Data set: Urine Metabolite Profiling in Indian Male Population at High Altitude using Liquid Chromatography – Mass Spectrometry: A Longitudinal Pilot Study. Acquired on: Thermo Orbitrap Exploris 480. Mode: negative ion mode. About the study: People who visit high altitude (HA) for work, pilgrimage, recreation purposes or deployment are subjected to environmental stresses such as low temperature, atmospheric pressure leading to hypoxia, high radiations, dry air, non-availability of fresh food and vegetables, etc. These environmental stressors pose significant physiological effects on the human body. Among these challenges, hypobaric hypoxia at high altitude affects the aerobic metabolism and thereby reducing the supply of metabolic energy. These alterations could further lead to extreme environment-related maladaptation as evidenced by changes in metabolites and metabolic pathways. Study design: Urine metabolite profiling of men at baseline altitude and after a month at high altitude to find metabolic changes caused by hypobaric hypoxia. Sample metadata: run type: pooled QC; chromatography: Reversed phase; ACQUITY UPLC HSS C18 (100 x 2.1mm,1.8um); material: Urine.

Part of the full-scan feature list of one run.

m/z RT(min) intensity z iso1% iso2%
756.2696 6.19 2.3e6 - - -
752.2381 6.19 2.2e6 - - -
596.1424 6.20 1.0e7 - - -
592.1768 6.20 5.8e6 - - -
618.2033 6.20 4.3e6 - - -
603.1733 6.20 4.0e6 - - -
754.2535 6.20 3.7e6 - - -
174.0555 6.20 3.2e6 - - -
559.1108 6.20 3.1e6 - - -
780.2697 6.20 2.7e6 - - -
743.1410 6.22 7.7e6 - - -
172.0974 6.22 7.7e6 - - -
724.2073 6.22 4.4e6 - - -
587.1419 6.22 4.3e6 - - -
796.3006 6.22 4.0e6 - - -
560.0825 6.22 3.7e6 - - -
537.1628 6.22 3.4e6 - - -
392.0465 6.24 1.1e7 1 30 -
545.1315 6.24 5.4e6 1 28 -
521.1315 6.24 3.7e6 - - -
448.0538 6.24 2.5e6 - - -
712.2441 6.24 2.2e6 - - -
563.1785 6.24 2.2e6 - - -
629.1520 6.24 2.2e6 - - -
561.1264 6.26 1.8e7 1 33 -
111.0813 6.26 1.5e7 - - -
420.0778 6.26 6.2e6 1 28 -
632.2076 6.26 5.4e6 - - -
565.1939 6.26 2.5e6 - - -
663.2311 6.26 2.2e6 - - -
145.0615 6.27 1.7e7 - - -
551.1422 6.27 1.5e7 1 27 -
226.3901 6.27 8.5e6 - - -
217.9757 6.27 8.4e6 - - -
283.1541 6.27 6.7e6 - - -
641.1520 6.27 3.8e6 - - -
218.9961 6.27 3.3e6 - - -
453.1387 6.27 2.3e6 - - -
587.1784 6.29 1.7e7 1 23 -
375.0200 6.29 1.4e7 - - -
